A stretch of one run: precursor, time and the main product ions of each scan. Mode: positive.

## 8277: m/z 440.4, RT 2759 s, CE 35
423.2 = 100

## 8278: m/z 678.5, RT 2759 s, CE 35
339.3 = 13
422.2 = 19
423.4 = 31
479.2 = 19
496.4 = 24
497.4 = 17
538.1 = 39
619.6 = 12
643.6 = 22
661.3 = 100

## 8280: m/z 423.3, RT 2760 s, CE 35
133.1 = 31
177.1 = 34
184.8 = 17
221.1 = 11
229.1 = 40
265.1 = 8
273.0 = 31
283.1 = 100
335.4 = 11
379.2 = 13

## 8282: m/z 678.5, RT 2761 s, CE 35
422.3 = 39
496.4 = 57
536.3 = 43
538.5 = 38
608.3 = 34
632.2 = 26
641.5 = 44
659.1 = 100
660.2 = 86
661.5 = 47

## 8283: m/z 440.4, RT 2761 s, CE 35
423.1 = 100

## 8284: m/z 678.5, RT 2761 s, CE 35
318.2 = 12
339.4 = 14
422.3 = 36
449.7 = 9
479.5 = 19
497.1 = 61
513.8 = 10
538.3 = 84
661.4 = 100
670.9 = 10

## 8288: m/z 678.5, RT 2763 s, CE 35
339.4 = 30
422.4 = 100
496.1 = 26
536.5 = 52
537.4 = 23
576.4 = 21
658.8 = 33
659.7 = 60
660.3 = 45
661.3 = 51

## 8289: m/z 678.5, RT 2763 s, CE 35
383.4 = 13
422.3 = 51
423.3 = 38
440.2 = 15
478.3 = 14
479.5 = 19
496.3 = 43
497.5 = 49
538.5 = 44
661.3 = 100

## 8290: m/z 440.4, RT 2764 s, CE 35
422.6 = 11
423.2 = 100

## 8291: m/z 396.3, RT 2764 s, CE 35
379.2 = 100

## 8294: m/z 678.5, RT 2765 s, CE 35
422.3 = 100
496.4 = 33
497.5 = 34
536.4 = 35
623.9 = 34
641.4 = 34
658.8 = 77
659.6 = 91
660.5 = 97
661.4 = 40

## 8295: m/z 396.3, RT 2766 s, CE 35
379.2 = 100

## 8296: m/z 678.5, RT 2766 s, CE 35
339.2 = 24
422.4 = 28
423.4 = 66
478.3 = 19
479.6 = 13
496.5 = 23
497.5 = 27
538.4 = 70
643.5 = 28
661.4 = 100

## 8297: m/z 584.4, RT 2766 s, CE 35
223.3 = 5
486.4 = 6
492.6 = 5
493.6 = 10
494.4 = 10
510.4 = 5
527.7 = 5
550.6 = 12
567.5 = 27
568.4 = 100

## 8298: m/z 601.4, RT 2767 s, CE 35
283.4 = 6
291.2 = 18
325.4 = 6
363.5 = 7
417.3 = 7
493.5 = 8
511.4 = 9
567.4 = 27
584.8 = 24
585.5 = 100

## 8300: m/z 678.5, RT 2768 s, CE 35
422.3 = 31
478.5 = 21
496.3 = 26
537.5 = 31
609.3 = 17
645.6 = 26
658.5 = 36
659.6 = 100
660.5 = 20
661.4 = 44

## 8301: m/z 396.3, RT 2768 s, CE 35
379.2 = 100

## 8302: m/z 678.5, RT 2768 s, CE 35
417.7 = 8
422.4 = 28
423.2 = 23
496.4 = 17
497.4 = 27
538.4 = 12
610.2 = 10
643.5 = 13
661.2 = 100
662.1 = 8

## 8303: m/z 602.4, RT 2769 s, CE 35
234.2 = 6
291.3 = 6
362.3 = 6
493.4 = 6
510.6 = 7
512.5 = 7
568.4 = 33
585.6 = 13
586.4 = 100
587.5 = 6

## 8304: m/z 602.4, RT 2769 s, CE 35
226.2 = 5
291.4 = 7
362.3 = 5
363.3 = 4
365.4 = 4
510.3 = 8
511.6 = 7
529.3 = 6
567.3 = 22
585.3 = 100

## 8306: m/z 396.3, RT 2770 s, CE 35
379.2 = 100
380.2 = 9

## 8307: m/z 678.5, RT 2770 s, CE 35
422.3 = 89
478.5 = 46
496.4 = 42
516.1 = 17
536.4 = 24
537.4 = 51
624.2 = 20
642.3 = 19
659.5 = 49
660.4 = 100

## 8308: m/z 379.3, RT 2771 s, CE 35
133.0 = 59
177.1 = 21
185.0 = 15
195.2 = 5
221.1 = 9
229.0 = 23
239.1 = 100
273.1 = 24
291.3 = 5
335.2 = 7

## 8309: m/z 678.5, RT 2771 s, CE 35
339.1 = 37
422.3 = 20
423.3 = 28
479.7 = 20
497.3 = 97
538.5 = 62
635.3 = 21
643.4 = 21
647.4 = 23
661.4 = 100

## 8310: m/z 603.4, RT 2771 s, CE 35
236.3 = 6
266.1 = 6
293.3 = 5
348.5 = 5
512.1 = 7
513.3 = 12
569.3 = 28
586.8 = 25
587.5 = 100
596.2 = 5

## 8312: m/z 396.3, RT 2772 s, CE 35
379.2 = 100
380.2 = 11

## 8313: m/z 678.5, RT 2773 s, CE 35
422.3 = 77
440.3 = 26
478.3 = 53
481.5 = 20
495.3 = 21
496.4 = 57
536.6 = 24
537.5 = 63
659.3 = 67
660.4 = 100

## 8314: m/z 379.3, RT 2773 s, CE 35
133.1 = 61
177.1 = 21
184.8 = 17
195.1 = 5
221.0 = 9
229.2 = 22
239.1 = 100
273.0 = 29
291.2 = 5
335.2 = 7

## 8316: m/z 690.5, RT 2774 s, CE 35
434.3 = 43
478.3 = 18
496.2 = 33
501.3 = 17
549.5 = 16
606.0 = 16
654.3 = 22
658.4 = 16
671.8 = 100
672.5 = 79

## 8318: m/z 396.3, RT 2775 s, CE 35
377.3 = 2
379.2 = 100
380.2 = 10

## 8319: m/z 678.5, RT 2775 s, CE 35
421.9 = 44
478.6 = 44
480.4 = 28
481.4 = 65
496.4 = 50
536.5 = 34
537.3 = 68
642.4 = 53
659.4 = 85
660.5 = 100

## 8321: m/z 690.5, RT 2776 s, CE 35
315.7 = 14
365.7 = 13
434.3 = 30
445.4 = 14
492.5 = 17
549.5 = 14
632.5 = 15
654.6 = 23
671.9 = 100
672.8 = 29

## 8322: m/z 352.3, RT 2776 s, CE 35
335.2 = 100

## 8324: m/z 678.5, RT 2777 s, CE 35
422.3 = 32
479.3 = 31
480.3 = 100
481.3 = 87
496.4 = 49
537.4 = 55
538.3 = 47
608.4 = 41
658.7 = 50
659.7 = 88

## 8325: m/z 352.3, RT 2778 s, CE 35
334.6 = 14
335.3 = 100

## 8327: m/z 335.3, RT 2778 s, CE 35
133.0 = 28
151.0 = 5
177.1 = 21
184.9 = 6
195.1 = 100
229.1 = 14
273.1 = 5
291.2 = 3

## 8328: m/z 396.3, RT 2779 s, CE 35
379.2 = 100

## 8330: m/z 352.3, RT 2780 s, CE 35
333.1 = 2
334.6 = 10
335.2 = 100

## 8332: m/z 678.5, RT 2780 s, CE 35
338.3 = 25
422.2 = 66
480.4 = 67
481.5 = 54
496.5 = 47
536.6 = 27
537.4 = 100
609.3 = 47
659.7 = 33
660.5 = 65

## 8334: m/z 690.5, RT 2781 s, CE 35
434.3 = 39
492.4 = 18
496.5 = 26
510.5 = 22
526.5 = 16
528.4 = 26
640.0 = 20
654.6 = 30
671.6 = 34
672.5 = 100

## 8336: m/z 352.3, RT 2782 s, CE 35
335.2 = 100

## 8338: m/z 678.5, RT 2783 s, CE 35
422.1 = 50
481.4 = 60
495.8 = 32
536.5 = 29
537.4 = 94
609.3 = 46
619.3 = 36
642.5 = 31
659.3 = 53
660.5 = 100

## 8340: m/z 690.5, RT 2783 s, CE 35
408.2 = 15
434.3 = 15
527.3 = 12
528.3 = 13
630.2 = 13
631.4 = 29
654.5 = 43
671.7 = 54
672.4 = 100
673.4 = 13

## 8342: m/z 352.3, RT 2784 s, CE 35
335.2 = 100
336.2 = 3

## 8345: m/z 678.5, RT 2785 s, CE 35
422.3 = 21
481.4 = 19
496.4 = 32
516.2 = 27
606.5 = 17
609.3 = 64
619.4 = 22
642.1 = 40
646.3 = 18
660.2 = 100

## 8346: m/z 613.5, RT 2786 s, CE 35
184.1 = 34
185.2 = 12
337.3 = 11
503.5 = 12
521.5 = 47
529.4 = 9
539.4 = 20
577.5 = 8
594.9 = 13
595.5 = 100

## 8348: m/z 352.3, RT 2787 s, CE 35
333.1 = 3
334.7 = 11
335.3 = 100
337.0 = 3

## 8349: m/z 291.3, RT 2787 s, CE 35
89.0 = 16
133.0 = 29
151.1 = 100
229.3 = 7
273.2 = 4

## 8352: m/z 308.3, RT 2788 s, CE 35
291.1 = 100

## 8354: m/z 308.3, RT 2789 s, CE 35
291.1 = 100
292.2 = 2

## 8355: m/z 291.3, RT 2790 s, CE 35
89.0 = 16
133.1 = 27
151.0 = 100
229.1 = 10
273.1 = 4

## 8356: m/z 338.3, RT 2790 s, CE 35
149.2 = 6
184.3 = 4
191.2 = 5
212.2 = 7
226.3 = 6
240.3 = 7
254.3 = 7
268.3 = 6
303.3 = 59
321.2 = 100

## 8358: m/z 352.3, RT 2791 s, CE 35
311.3 = 2
334.0 = 6
335.2 = 100

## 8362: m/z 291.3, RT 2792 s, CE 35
89.0 = 17
133.0 = 25
151.1 = 100
184.8 = 2
229.1 = 11
273.2 = 5

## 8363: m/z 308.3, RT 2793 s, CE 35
290.5 = 12
291.3 = 100

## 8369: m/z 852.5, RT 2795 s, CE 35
526.3 = 6
544.3 = 13
548.4 = 9
578.5 = 3
637.6 = 4
669.3 = 3
816.9 = 3
820.4 = 100
833.4 = 5
834.4 = 10

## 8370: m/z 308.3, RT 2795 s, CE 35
291.1 = 100

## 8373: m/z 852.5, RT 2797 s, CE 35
526.3 = 9
544.4 = 12
548.4 = 10
566.3 = 5
637.5 = 6
792.7 = 6
816.4 = 4
820.5 = 100
833.5 = 12
834.4 = 7

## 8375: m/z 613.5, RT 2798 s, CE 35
335.3 = 7
337.3 = 9
489.5 = 7
503.4 = 12
515.5 = 7
521.4 = 43
529.4 = 7
539.5 = 15
577.6 = 7
595.4 = 100

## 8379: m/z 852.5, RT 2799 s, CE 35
526.5 = 5
544.4 = 9
548.4 = 9
637.0 = 4
667.6 = 2
690.4 = 4
793.1 = 2
820.3 = 100
833.4 = 2
834.3 = 5

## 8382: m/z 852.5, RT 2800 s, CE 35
526.4 = 6
527.3 = 2
544.4 = 8
548.4 = 15
549.5 = 2
566.4 = 5
637.4 = 4
820.4 = 100
821.4 = 59
834.4 = 2

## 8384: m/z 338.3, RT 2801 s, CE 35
163.1 = 6
210.1 = 7
226.3 = 7
254.2 = 7
268.3 = 7
280.1 = 19
303.3 = 62
304.4 = 17
321.3 = 100
322.3 = 23

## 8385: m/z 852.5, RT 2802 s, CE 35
526.4 = 5
544.3 = 6
548.3 = 10
566.4 = 5
637.3 = 5
820.4 = 100
833.4 = 5
834.5 = 6

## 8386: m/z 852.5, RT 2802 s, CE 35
526.4 = 10
544.3 = 8
545.3 = 4
548.4 = 15
549.4 = 3
566.3 = 4
567.5 = 2
637.6 = 3
820.4 = 100
821.5 = 55

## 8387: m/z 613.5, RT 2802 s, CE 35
335.4 = 6
337.3 = 6
489.4 = 5
503.5 = 11
521.5 = 38
529.4 = 7
539.4 = 14
577.4 = 7
594.8 = 7
595.4 = 100

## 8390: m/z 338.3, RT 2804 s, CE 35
163.1 = 8
210.3 = 8
226.2 = 8
240.2 = 8
268.3 = 9
280.3 = 17
303.3 = 70
304.3 = 19
321.3 = 100
322.3 = 24

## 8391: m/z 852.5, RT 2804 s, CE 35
277.5 = 3
526.3 = 9
544.3 = 11
548.3 = 9
566.2 = 5
637.4 = 7
793.6 = 3
820.4 = 100
833.3 = 6
834.3 = 6

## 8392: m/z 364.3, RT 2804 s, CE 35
347.0 = 100

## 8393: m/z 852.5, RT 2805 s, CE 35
526.4 = 7
544.4 = 8
545.4 = 4
548.4 = 10
549.4 = 4
566.3 = 5
637.4 = 5
820.4 = 100
821.4 = 45
834.4 = 4

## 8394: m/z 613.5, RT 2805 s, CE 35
335.3 = 8
337.3 = 7
489.5 = 6
503.4 = 15
515.4 = 6
521.5 = 43
529.5 = 7
539.4 = 16
577.4 = 8
595.5 = 100

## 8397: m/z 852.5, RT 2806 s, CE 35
526.3 = 4
544.3 = 6
548.4 = 14
566.4 = 7
637.4 = 6
687.3 = 2
820.5 = 100
833.2 = 2
834.2 = 3

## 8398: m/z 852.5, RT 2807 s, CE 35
526.4 = 11
544.3 = 9
545.3 = 4
548.3 = 18
549.4 = 3
566.5 = 4
637.7 = 3
638.6 = 2
820.4 = 100
821.5 = 53

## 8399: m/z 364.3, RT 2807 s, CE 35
346.9 = 100

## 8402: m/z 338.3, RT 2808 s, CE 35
149.2 = 7
210.2 = 9
240.3 = 7
254.2 = 9
268.2 = 9
280.3 = 14
303.3 = 73
304.4 = 16
321.2 = 100
322.4 = 23

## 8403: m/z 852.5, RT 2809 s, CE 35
526.3 = 7
544.4 = 7
548.4 = 10
566.4 = 3
616.3 = 2
637.3 = 6
669.4 = 3
819.8 = 5
820.5 = 100
834.3 = 3

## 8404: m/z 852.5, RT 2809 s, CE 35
526.3 = 5
544.4 = 11
548.4 = 13
566.4 = 4
637.3 = 4
638.4 = 3
669.4 = 3
820.4 = 100
821.4 = 40
834.8 = 3

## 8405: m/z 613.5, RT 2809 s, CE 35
333.4 = 6
335.3 = 7
337.3 = 9
503.4 = 19
515.3 = 8
521.5 = 41
529.4 = 11
539.4 = 14
577.4 = 6
595.5 = 100

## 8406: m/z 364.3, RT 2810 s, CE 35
347.0 = 100

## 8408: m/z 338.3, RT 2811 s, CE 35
149.1 = 7
210.2 = 7
226.2 = 7
240.3 = 7
254.3 = 9
280.2 = 18
303.3 = 71
304.3 = 19
321.3 = 100
322.3 = 24

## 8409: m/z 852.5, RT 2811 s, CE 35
526.4 = 6
544.3 = 8
548.4 = 17
566.3 = 7
637.4 = 5
819.8 = 18
820.5 = 100
833.2 = 3
834.5 = 2

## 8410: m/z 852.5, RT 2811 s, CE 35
526.4 = 6
544.3 = 9
545.5 = 2
548.3 = 16
549.5 = 2
566.4 = 3
637.4 = 5
820.4 = 100
821.5 = 44

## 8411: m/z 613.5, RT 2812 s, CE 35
335.3 = 7
337.3 = 7
475.4 = 5
503.5 = 13
515.6 = 5
521.5 = 45
529.4 = 7
539.5 = 11
577.4 = 8
595.5 = 100

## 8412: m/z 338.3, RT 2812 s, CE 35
149.1 = 7
210.2 = 22
241.2 = 6
252.3 = 6
255.3 = 5
280.2 = 51
303.4 = 41
304.4 = 72
321.3 = 57
322.3 = 100

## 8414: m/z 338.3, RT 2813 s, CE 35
163.2 = 6
210.3 = 7
212.2 = 6
240.4 = 7
268.3 = 6
280.4 = 16
303.3 = 67
304.4 = 16
321.3 = 100
322.4 = 23

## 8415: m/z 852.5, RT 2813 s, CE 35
526.2 = 5
526.8 = 2
544.3 = 8
548.3 = 13
566.3 = 5
637.3 = 6
820.4 = 100
833.4 = 2
834.4 = 4

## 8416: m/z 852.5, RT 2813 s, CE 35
526.4 = 8
544.3 = 7
545.6 = 4
548.3 = 15
549.5 = 3
566.2 = 5
637.3 = 5
669.1 = 3
820.4 = 100
821.4 = 57

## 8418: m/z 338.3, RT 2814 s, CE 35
149.1 = 5
210.2 = 20
252.3 = 5
255.3 = 6
269.4 = 5
280.2 = 49
303.6 = 11
304.4 = 62
321.2 = 17
322.3 = 100

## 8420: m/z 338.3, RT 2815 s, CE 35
149.2 = 7
212.2 = 7
240.3 = 9
268.3 = 7
280.2 = 15
303.3 = 74
304.3 = 18
320.7 = 8
321.4 = 100
322.4 = 19

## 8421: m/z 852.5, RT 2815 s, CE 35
516.9 = 3
526.4 = 7
544.4 = 11
548.4 = 15
566.3 = 3
637.5 = 6
819.9 = 6
820.5 = 100

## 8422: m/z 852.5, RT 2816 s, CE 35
526.4 = 7
527.4 = 3
544.3 = 8
545.3 = 2
548.5 = 16
549.3 = 2
566.3 = 6
637.4 = 5
820.4 = 100
821.4 = 47

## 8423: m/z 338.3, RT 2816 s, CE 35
149.2 = 6
210.2 = 21
227.3 = 5
252.3 = 7
269.3 = 5
280.3 = 51
303.3 = 14
304.3 = 75
321.4 = 35
322.3 = 100

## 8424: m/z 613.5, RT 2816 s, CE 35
335.4 = 7
337.4 = 10
489.4 = 5
503.5 = 14
515.5 = 8
521.4 = 45
529.5 = 6
539.4 = 17
577.4 = 7
595.5 = 100

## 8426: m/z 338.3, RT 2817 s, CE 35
149.2 = 7
163.2 = 6
212.3 = 7
254.2 = 8
268.4 = 7
280.2 = 7
303.4 = 74
304.4 = 12
321.3 = 100
322.3 = 22

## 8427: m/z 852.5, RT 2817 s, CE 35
526.5 = 7
544.4 = 11
548.4 = 11
566.4 = 4
637.4 = 6
820.5 = 100
833.2 = 2
833.8 = 5
834.6 = 2

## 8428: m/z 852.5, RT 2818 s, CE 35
526.4 = 7
544.3 = 15
548.4 = 9
549.4 = 3
566.5 = 6
637.4 = 5
638.4 = 3
820.4 = 100
821.5 = 63

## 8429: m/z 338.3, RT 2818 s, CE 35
149.2 = 5
210.2 = 24
241.3 = 5
252.4 = 6
255.2 = 6
280.3 = 43
303.5 = 24
304.4 = 63
321.3 = 32
322.3 = 100

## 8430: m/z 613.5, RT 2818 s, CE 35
335.4 = 8
337.3 = 7
489.4 = 5
503.4 = 15
515.6 = 5
521.4 = 40
529.5 = 7
539.5 = 13
577.4 = 7
595.4 = 100

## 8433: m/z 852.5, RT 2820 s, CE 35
526.3 = 9
544.2 = 9
548.4 = 10
566.0 = 3
637.4 = 6
670.0 = 2
820.3 = 100
821.0 = 3
833.9 = 2

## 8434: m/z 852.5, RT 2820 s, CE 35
526.2 = 5
538.4 = 4
544.3 = 12
545.3 = 5
548.4 = 16
566.4 = 6
567.5 = 3
670.3 = 3
820.5 = 100
821.5 = 83

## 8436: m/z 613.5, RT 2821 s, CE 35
335.2 = 6
337.4 = 7
489.6 = 6
503.4 = 16
515.5 = 6
521.4 = 41
529.4 = 7
539.4 = 14
557.5 = 6
595.4 = 100

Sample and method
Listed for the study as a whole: Physcomitrium patens, blank sample
Instrument: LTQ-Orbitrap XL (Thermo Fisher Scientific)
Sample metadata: tissue: gametophore; strain: Gransden; organism: Physcomitrium patens
Project: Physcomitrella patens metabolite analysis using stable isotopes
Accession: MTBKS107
